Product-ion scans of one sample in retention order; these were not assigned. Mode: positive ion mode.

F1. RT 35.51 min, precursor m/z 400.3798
- 312.2969 340
- 311.2950 809
- 283.2616 137
- 247.1497 135
- 227.1407 108
- 214.1292 219
- 213.1275 1000
- 209.0906 112
- 199.1133 206
- 197.1200 132
- 187.1123 131
- 183.0835 200
- 175.1091 114
- 173.0950 170
- 171.0793 604
- 159.0794 105
- 151.1138 190
- 143.0850 200
- 133.0995 120
- 109.1003 230
- 107.0824 176
- 105.0689 121

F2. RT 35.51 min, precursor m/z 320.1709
- 302.2459 110
- 275.1603 157
- 273.1456 93
- 247.0988 92
- 220.1172 156
- 205.0878 96
- 195.1333 260
- 193.0910 137
- 170.1022 97
- 170.0532 108
- 169.0656 98
- 162.1346 183
- 159.1254 89
- 154.0728 188
- 146.0992 122
- 143.0845 130
- 138.0884 137
- 137.0537 147
- 131.0823 88
- 106.0692 103
- 105.0720 155
- 100.0467 1000

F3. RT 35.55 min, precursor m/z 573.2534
- 573.2524 1000
- 502.2315 53
- 501.2294 130
- 485.2007 20
- 457.2013 10
- 353.1988 13
- 344.1382 69
- 343.1359 320
- 325.1193 16
- 271.1147 59
- 253.1014 17
- 121.1026 11
- 107.0853 12

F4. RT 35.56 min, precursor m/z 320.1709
- 252.2689 101
- 224.1128 244
- 218.1236 130
- 211.1468 161
- 197.0700 123
- 193.0939 257
- 185.1280 128
- 171.1134 114
- 164.1035 181
- 163.1405 163
- 161.0689 103
- 147.9637 143
- 145.0197 101
- 139.0169 139
- 131.0817 216
- 129.0612 251
- 125.0608 190
- 121.1003 228
- 121.0651 142
- 110.0482 90
- 105.0709 660
- 100.0460 1000

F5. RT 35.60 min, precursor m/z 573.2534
- 573.2529 1000
- 503.2455 12
- 502.2367 41
- 501.2305 140
- 485.1952 25
- 344.1436 71
- 343.1363 308
- 325.1269 39
- 271.1160 54
- 253.1066 27
- 187.1086 10
- 133.1009 15
- 107.0865 13

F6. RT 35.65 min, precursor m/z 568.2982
- 325.1237 32
- 312.3003 37
- 311.2933 175
- 251.1433 36
- 215.1299 157
- 187.1089 40
- 184.0737 325
- 143.0683 37
- 125.0020 56
- 121.1021 33
- 101.0480 128
- 100.0477 1000

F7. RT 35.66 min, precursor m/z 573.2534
- 573.2519 1000
- 502.2331 39
- 501.2307 147
- 485.1978 18
- 345.1462 10
- 344.1389 66
- 343.1353 308
- 325.1257 23
- 289.1253 12
- 271.1158 39
- 265.1050 9
- 253.1006 17
- 239.0862 11
- 209.1178 15
- 115.0717 11
- 109.1001 26
- 100.0445 16

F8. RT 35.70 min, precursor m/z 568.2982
- 312.2987 39
- 311.2964 331
- 287.1507 32
- 261.1642 38
- 215.1276 285
- 187.1127 49
- 184.0737 317
- 171.0652 46
- 143.0701 42
- 124.9994 88
- 109.1008 37
- 105.0678 45
- 101.0548 99
- 100.0480 1000

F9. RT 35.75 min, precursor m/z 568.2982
- 312.2927 44
- 311.2960 156
- 215.1267 177
- 184.0720 161
- 171.0555 37
- 143.0700 35
- 124.9990 32
- 121.0995 54
- 104.1050 32
- 101.0481 88
- 100.0474 1000

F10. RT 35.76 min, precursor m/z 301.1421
- 280.0524 255
- 219.1094 240
- 200.0262 225
- 185.0973 503
- 185.0336 325
- 169.1049 350
- 167.0815 238
- 166.9799 222
- 165.0467 351
- 155.0882 256
- 151.0017 256
- 135.0263 1000
- 128.0642 384
- 125.1006 573
- 125.0319 249
- 123.0136 332
- 120.0821 403
- 117.0121 361
- 115.0557 301
- 108.9601 202
- 106.0656 314
- 105.0718 625

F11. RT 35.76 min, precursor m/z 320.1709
- 291.0913 200
- 281.2141 140
- 230.0983 172
- 207.1166 250
- 206.1097 176
- 203.1047 136
- 197.1051 124
- 181.0602 243
- 165.0728 241
- 147.0633 232
- 145.0980 226
- 145.0103 141
- 142.0710 243
- 133.0037 187
- 131.0862 249
- 127.0711 159
- 125.0583 479
- 123.0835 267
- 119.0788 184
- 105.0732 197
- 101.0586 380
- 100.0483 1000

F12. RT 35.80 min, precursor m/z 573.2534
- 573.2534 1000
- 503.2375 18
- 502.2364 49
- 501.2311 147
- 485.1973 28
- 344.1393 74
- 343.1367 425
- 325.1227 28
- 271.1151 50
- 211.1060 13

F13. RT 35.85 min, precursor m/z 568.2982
- 325.1260 34
- 311.2970 82
- 215.1291 75
- 184.0742 160
- 143.0716 38
- 124.9980 42
- 107.0843 34
- 104.1046 33
- 101.0518 48
- 100.0470 1000

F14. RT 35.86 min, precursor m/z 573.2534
- 573.2529 1000
- 502.2373 41
- 501.2310 147
- 486.2036 15
- 485.1935 17
- 345.1425 12
- 344.1411 54
- 343.1384 322
- 325.1277 17
- 272.1186 12
- 271.1160 48
- 155.0804 12
- 113.0610 13
- 109.0984 11
- 101.0605 10
- 100.0472 10

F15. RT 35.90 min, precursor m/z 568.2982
- 311.2955 67
- 215.1259 56
- 187.1156 45
- 184.0730 104
- 143.0734 39
- 109.0993 38
- 104.1063 38
- 101.0474 116
- 100.0480 1000

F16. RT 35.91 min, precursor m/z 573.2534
- 573.2526 1000
- 503.2354 15
- 502.2345 40
- 501.2310 149
- 485.2111 18
- 345.1338 12
- 344.1386 54
- 343.1359 310
- 326.1317 11
- 325.1290 18
- 271.1157 44
- 253.1070 14
- 173.1310 13
- 149.0972 11
- 121.1024 15
- 100.0476 12

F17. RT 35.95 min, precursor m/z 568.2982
- 311.2968 48
- 227.2003 47
- 187.1114 44
- 124.9973 38
- 104.1073 31
- 101.0513 159
- 100.0483 1000

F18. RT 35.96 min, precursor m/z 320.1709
- 260.1112 81
- 248.1075 95
- 239.1309 103
- 235.1055 96
- 231.1141 103
- 209.1286 172
- 205.0949 93
- 192.0924 151
- 185.1276 73
- 178.1476 69
- 170.0976 198
- 147.0623 91
- 145.1009 172
- 134.0707 93
- 125.0543 86
- 121.0687 82
- 119.0800 107
- 107.0811 242
- 105.0683 143
- 103.0536 107
- 101.0494 432
- 100.0484 1000

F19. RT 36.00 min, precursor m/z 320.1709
- 291.9223 37
- 273.0832 52
- 249.1180 79
- 228.8678 39
- 191.9681 43
- 191.1076 76
- 180.1009 79
- 177.0683 47
- 171.0535 35
- 160.0783 42
- 143.0321 50
- 135.1163 61
- 133.1058 53
- 125.0611 41
- 123.0805 40
- 121.1054 59
- 109.1045 51
- 109.0321 75
- 107.0290 66
- 105.0697 116
- 101.0496 243
- 100.0468 1000

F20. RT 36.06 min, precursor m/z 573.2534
- 573.2516 1000
- 503.2483 12
- 502.2311 47
- 501.2286 135
- 485.1955 19
- 344.1405 67
- 343.1368 340
- 325.1258 20
- 271.1156 58
- 253.1048 17
- 197.1294 11
- 123.1116 11
- 109.0992 14

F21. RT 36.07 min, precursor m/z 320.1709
- 306.1688 63
- 265.1143 72
- 263.1067 58
- 240.0353 130
- 222.1280 55
- 217.1550 71
- 195.1194 198
- 185.0770 120
- 169.0979 109
- 168.0802 95
- 166.0802 75
- 157.1021 88
- 133.0939 267
- 131.0916 119
- 129.0676 72
- 125.0623 199
- 123.9785 98
- 121.0345 84
- 119.0869 78
- 107.0830 154
- 107.0380 65
- 100.0509 1000

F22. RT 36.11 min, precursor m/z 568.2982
- 311.2943 50
- 201.1535 30
- 184.0731 46
- 161.0954 49
- 145.0984 45
- 143.0752 41
- 133.0988 31
- 131.0885 35
- 121.1006 31
- 117.0633 42
- 101.0520 122
- 100.0476 1000

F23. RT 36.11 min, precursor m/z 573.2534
- 573.2533 1000
- 503.2476 13
- 502.2377 37
- 501.2308 155
- 485.1948 15
- 345.1491 13
- 344.1398 44
- 343.1365 341
- 325.1258 26
- 272.1161 18
- 271.1147 41
- 253.1047 19

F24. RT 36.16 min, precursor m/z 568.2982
- 184.0714 50
- 143.0705 70
- 133.1024 32
- 117.0577 38
- 109.1006 38
- 101.0508 109
- 100.0475 1000

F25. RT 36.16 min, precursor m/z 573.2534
- 573.2523 1000
- 503.2358 12
- 502.2375 37
- 501.2330 134
- 485.2057 17
- 413.1688 11
- 345.1368 14
- 344.1402 33
- 343.1359 300
- 325.1275 12
- 289.1227 10
- 271.1191 41
- 253.1810 9
- 253.1053 20

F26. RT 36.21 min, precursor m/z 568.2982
- 325.1205 56
- 187.1094 38
- 184.0731 86
- 143.0711 55
- 135.1091 41
- 101.0528 123
- 100.0477 1000

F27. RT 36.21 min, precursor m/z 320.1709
- 290.1206 59
- 263.0920 69
- 257.0907 91
- 255.0714 261
- 229.1441 86
- 209.1292 118
- 151.0585 259
- 135.0442 60
- 131.0527 113
- 126.0710 66
- 125.0582 185
- 123.1103 50
- 123.0758 123
- 122.0958 55
- 121.0876 94
- 117.0668 88
- 115.0485 68
- 109.0971 108
- 106.0692 62
- 103.0504 62
- 100.9943 97
- 100.0500 1000

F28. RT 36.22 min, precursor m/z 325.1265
- 235.1099 400
- 215.0674 302
- 209.0979 1000
- 197.1297 265
- 192.0532 433
- 187.1148 291
- 176.9895 282
- 172.0939 361
- 171.0862 311
- 161.1265 281
- 157.1049 642
- 145.1057 286
- 145.0318 360
- 140.0364 298
- 135.0523 390
- 131.0113 317
- 129.0769 361
- 121.0991 333
- 120.0369 666
- 109.1010 327
- 109.0669 613
- 105.0725 302

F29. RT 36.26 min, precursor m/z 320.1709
- 273.1365 158
- 239.2053 124
- 233.0586 240
- 220.9665 200
- 160.1244 397
- 157.1030 189
- 147.1031 217
- 145.0976 254
- 144.0894 110
- 143.0209 203
- 137.1338 184
- 137.0497 124
- 135.1078 274
- 133.0983 275
- 125.0585 642
- 121.0843 125
- 111.0794 257
- 108.9964 241
- 107.0871 614
- 107.0066 255
- 105.0666 292
- 100.0449 1000

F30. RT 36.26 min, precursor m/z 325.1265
- 292.1159 362
- 254.1186 448
- 253.0990 348
- 222.0995 324
- 208.0303 371
- 206.0540 649
- 189.0532 698
- 186.2159 361
- 183.0788 587
- 171.0752 570
- 169.0617 332
- 167.0833 317
- 166.0799 604
- 157.0846 365
- 153.0749 371
- 145.0992 1000
- 145.0610 450
- 143.0860 465
- 133.1019 536
- 124.9776 507
- 107.0329 345
- 105.0690 458

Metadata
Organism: Homo sapiens
Mass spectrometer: 6530 QTOF
Sample: time: 4 h
Study: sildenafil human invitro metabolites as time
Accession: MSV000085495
